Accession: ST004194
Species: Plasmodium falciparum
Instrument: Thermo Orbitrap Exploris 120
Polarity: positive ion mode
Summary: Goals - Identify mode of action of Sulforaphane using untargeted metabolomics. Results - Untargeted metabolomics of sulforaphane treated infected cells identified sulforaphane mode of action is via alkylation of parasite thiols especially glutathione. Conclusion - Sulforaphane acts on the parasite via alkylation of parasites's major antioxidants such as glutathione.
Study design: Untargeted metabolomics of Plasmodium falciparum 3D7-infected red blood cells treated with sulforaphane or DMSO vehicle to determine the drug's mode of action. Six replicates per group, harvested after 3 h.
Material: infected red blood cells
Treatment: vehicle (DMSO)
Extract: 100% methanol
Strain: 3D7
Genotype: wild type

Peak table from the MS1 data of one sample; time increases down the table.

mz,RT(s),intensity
465.213,516,3.9e5
358.270,516,2.9e5
790.623,517,1.0e6
808.585,517,7.7e5
212.088,517,7.4e5
744.554,517,6.4e5
455.250,517,6.4e5
756.554,517,4.1e5
684.482,517,3.7e5
759.573,518,1.6e6
298.151,518,1.5e6
703.575,518,1.3e6
194.085,518,8.4e5
584.439,518,7.6e5
514.313,518,6.2e5
343.190,518,6.2e5
733.557,518,5.4e5
763.596,518,4.8e5
504.328,518,2.8e5
785.653,518,2.7e5
644.362,519,1.6e6
84.510,519,9.8e5
775.605,519,7.9e5
747.573,519,6.1e5
340.273,519,5.7e5
783.573,519,5.7e5
811.669,519,5.0e5
84.622,519,4.1e5
786.165,519,3.5e5
772.585,519,2.8e5
231.251,519,2.7e5
246.091,519,2.6e5
173.128,519,2.6e5
133.099,519,2.3e5
453.364,520,8.8e5
462.851,520,6.6e5
595.276,520,5.8e5
811.606,520,5.6e5
132.106,520,5.2e5
118.089,520,4.8e5
472.176,520,4.4e5
227.183,520,3.6e5
812.543,520,3.0e5
399.191,520,2.9e5
706.539,520,2.9e5
766.538,520,2.6e5
683.264,520,2.6e5
80.037,520,2.6e5
747.271,521,1.1e6
132.105,521,5.2e5
736.576,521,3.8e5
340.270,521,3.8e5
977.400,521,3.6e5
412.183,521,3.1e5
855.100,521,3.1e5
742.538,521,3.0e5
228.117,521,2.9e5
971.673,521,2.7e5
398.204,522,4.9e5
412.797,522,3.6e5
331.254,522,3.4e5
359.229,522,2.4e5
784.586,522,1.4e6
816.704,522,1.3e6
453.360,522,8.3e5
679.550,522,5.3e5
812.616,522,3.9e5
190.107,522,3.8e5
716.522,522,3.5e5
780.554,522,3.3e5
87.625,522,3.2e5
406.170,522,3.1e5
801.685,522,2.6e5
782.569,523,1.1e6
355.172,523,9.4e5
810.602,523,8.3e5
529.254,523,6.9e5
130.159,523,5.6e5
788.671,523,4.3e5
841.716,523,3.3e5
263.608,524,5.8e5
809.589,524,5.8e5
340.246,524,5.7e5
260.106,524,4.6e5
213.095,525,6.9e5
161.092,525,5.7e5
731.606,525,3.6e5
790.560,525,3.6e5
315.159,525,3.1e5
836.616,525,2.7e5
370.110,527,9.8e5
194.118,528,9.5e5
439.183,528,9.1e5
70.065,528,6.2e5
247.129,528,5.8e5
638.573,528,3.6e5
679.481,528,3.4e5
679.463,528,3.3e5
791.627,528,2.3e5
614.421,529,6.3e5
187.100,529,3.4e5
284.160,529,2.8e5
235.092,529,2.6e5
170.140,529,2.6e5
398.325,529,2.5e5
191.103,530,3.6e5
388.157,530,2.8e5
212.090,531,7.2e5
184.064,531,5.0e5
365.207,531,3.2e5
102.055,531,2.7e5
174.112,532,1.7e6
276.728,532,5.5e5
340.272,532,4.9e5
257.124,532,3.5e5
244.129,532,3.3e5
133.032,533,1.8e6
894.420,533,1.1e6
515.225,533,9.3e5
104.053,533,7.2e5
226.180,533,2.9e5
447.714,533,2.7e5
162.112,533,1.9e6
95.060,533,1.2e6
187.102,533,9.4e5
453.323,533,9.0e5
245.186,533,8.4e5
212.089,533,8.0e5
684.482,533,5.9e5
765.228,533,5.2e5
453.370,533,4.0e5
227.168,533,3.8e5
356.143,533,2.3e5
187.115,534,6.2e5
383.218,534,5.1e5
274.158,534,3.7e5
760.200,534,2.9e5
229.182,534,2.8e5
717.467,534,2.8e5
138.055,535,2.4e6
857.379,535,6.6e5
257.149,535,3.2e5
314.171,535,2.7e5
517.299,535,2.4e5
189.131,536,5.5e5
234.097,536,3.9e5
361.146,536,3.1e5
536.212,536,2.5e5
414.279,536,2.3e5
334.161,537,1.2e6
258.116,537,3.7e5
471.220,537,2.8e5
340.271,539,4.9e5
70.065,540,1.7e6
188.105,540,1.0e6
399.199,540,7.7e5
413.276,540,7.3e5
217.111,540,3.4e5
613.182,540,2.8e5
221.113,540,2.5e5
340.246,541,6.2e5
205.118,541,6.0e5
148.097,541,3.6e5
472.232,541,3.1e5
340.240,541,3.0e5
559.334,541,2.7e5
187.103,542,7.7e5
236.150,542,3.6e5
201.087,542,2.7e5
198.149,542,2.7e5
343.307,542,2.6e5
174.128,542,2.4e5
112.087,543,8.6e5
855.601,543,3.7e5
684.783,543,2.9e5
526.874,543,2.7e5
446.225,544,4.0e5
340.273,544,6.0e5
820.267,544,3.7e5
307.212,544,3.6e5
349.275,544,2.9e5
340.283,544,2.4e5
99.055,544,2.4e5
423.183,545,1.5e6
416.185,545,5.9e5
720.320,545,5.5e5
679.550,545,4.8e5
566.428,545,2.7e5
578.274,545,2.4e5
261.144,546,7.1e5
211.181,546,5.2e5
443.287,546,2.7e5
628.437,546,2.3e5
118.123,547,2.1e6
217.111,547,5.3e5
229.182,547,2.9e5
223.634,547,2.7e5
380.149,547,2.4e5
206.103,548,6.8e5
684.683,548,3.5e5
430.202,548,2.5e5
785.653,549,2.5e5
288.203,550,6.7e5
198.124,551,1.0e6
104.107,551,3.4e5
227.168,551,3.4e5
218.116,551,2.7e5
446.261,551,2.4e5
760.312,552,5.6e5
70.065,552,2.8e5
348.773,553,7.1e5
810.133,553,4.5e5
213.123,554,1.4e6
270.145,554,1.4e6
260.197,554,8.4e5
366.133,554,7.9e5
310.176,554,5.3e5
497.337,554,4.1e5
438.202,554,3.7e5
262.103,554,3.6e5
340.775,554,2.9e5
166.089,554,1.4e6
127.050,554,1.3e6
244.093,554,9.8e5
413.289,554,9.3e5
100.112,554,7.2e5
160.097,554,5.4e5
760.868,554,3.1e5
362.086,554,2.8e5
112.050,555,4.4e5
224.113,555,2.5e5
855.475,556,2.9e5
612.557,556,2.5e5
453.327,557,8.7e5
246.091,557,2.5e5
827.265,557,2.3e5
455.181,558,5.8e5
419.295,558,2.8e5
293.136,558,2.7e5
471.285,558,2.4e5
680.013,558,2.4e5
276.196,559,1.2e6
84.081,559,9.6e5
177.087,559,6.7e5
204.087,559,6.3e5
218.113,559,4.8e5
186.076,559,3.1e5
229.182,559,2.9e5
227.677,560,1.1e6
129.102,560,6.6e5
428.276,560,5.0e5
257.153,560,4.3e5
300.159,560,3.4e5
684.783,561,5.0e5
192.123,561,3.0e5
212.089,562,6.4e5
760.201,562,2.7e5
453.377,562,2.5e5
313.734,563,4.7e5
228.117,563,4.0e5
195.123,563,3.9e5
100.076,563,3.7e5
244.079,563,3.0e5
100.039,563,2.5e5
698.545,563,2.3e5
72.081,565,1.8e6
227.170,565,3.5e5
212.106,565,2.8e5
467.192,565,2.4e5
424.186,565,1.0e6
356.255,565,7.6e5
402.144,565,4.3e5
351.251,565,4.1e5
235.080,565,3.6e5
248.124,565,3.4e5
146.081,565,3.1e5
453.316,565,3.0e5
726.576,565,2.9e5
542.428,565,2.7e5
131.083,565,2.4e5
340.242,566,3.2e5
343.170,566,2.9e5
375.243,566,2.6e5
745.256,567,1.8e6
684.382,567,3.7e5
516.328,567,2.7e5
384.180,568,1.0e6
198.089,568,8.6e5
342.178,568,7.6e5
502.312,568,6.3e5
254.133,568,4.2e5
582.423,568,3.6e5
229.182,568,3.5e5
220.634,569,7.3e5
130.090,569,3.7e5
512.297,570,2.5e5
613.182,570,2.3e5
176.128,571,1.4e6
166.089,571,1.4e6
464.218,571,9.0e5
260.113,571,8.9e5
506.225,571,6.0e5
357.213,571,3.3e5
130.083,571,3.1e5
453.316,571,3.0e5
717.417,571,2.9e5
285.743,571,2.6e5
472.251,572,9.7e5
445.165,572,6.4e5
372.180,572,2.9e5
247.129,573,1.0e6
202.217,573,4.0e5
855.475,573,2.6e5
742.538,573,2.4e5
617.180,574,1.6e6
571.309,574,6.9e5
440.262,574,5.5e5
279.127,574,5.3e5
679.550,574,4.4e5
375.224,574,3.9e5
842.345,574,2.9e5
717.313,574,2.6e5
300.155,575,5.1e5
717.752,575,4.3e5
633.262,575,4.0e5
614.181,575,3.8e5
570.423,575,3.5e5
259.165,575,2.7e5
380.112,575,2.5e5
332.076,575,1.0e6
340.273,575,5.1e5
147.076,575,3.6e5
500.297,575,3.4e5
231.170,575,2.6e5
733.256,576,2.1e6
428.178,576,1.1e6
189.123,576,9.6e5
223.075,576,6.6e5
760.645,576,4.7e5
229.182,576,2.5e5
679.550,577,4.7e5
618.184,577,3.8e5
207.098,577,3.6e5
212.089,579,7.0e5
735.262,579,2.7e5
120.090,579,2.4e5
301.151,580,8.5e5
245.186,580,8.1e5
222.112,580,7.3e5
512.239,580,3.7e5
391.183,580,3.5e5
212.089,581,8.9e5
340.246,581,7.9e5
274.092,581,7.0e5
243.109,581,5.0e5
278.117,581,4.9e5
370.172,581,4.6e5
227.168,581,4.3e5
345.094,581,4.0e5
648.122,581,3.3e5
300.203,581,3.3e5
574.095,581,3.2e5
74.096,582,1.4e6
162.149,582,5.8e5
684.784,582,5.4e5
174.039,582,3.9e5
227.169,582,3.2e5
238.099,583,2.5e5
149.128,584,7.3e5
760.758,584,4.7e5
453.315,584,2.5e5
684.683,585,3.6e5
257.067,585,3.3e5
455.217,585,2.8e5
344.091,586,2.0e6
244.129,586,1.7e6
267.120,586,6.9e5
481.246,586,3.9e5
223.634,586,9.2e5
513.126,586,6.7e5
679.550,586,4.7e5
488.297,586,3.9e5
718.086,586,2.4e5
342.239,587,1.0e6
498.281,587,3.3e5
509.195,588,2.6e5
370.164,589,7.0e5
684.482,589,3.0e5
479.271,589,2.4e5
340.273,590,5.4e5
277.083,590,5.4e5
231.134,590,4.8e5
247.058,590,4.2e5
245.113,590,3.5e5
329.154,590,3.3e5
229.182,590,3.2e5
304.150,590,2.8e5
855.601,590,2.8e5
173.092,591,1.7e6
732.244,591,1.4e6
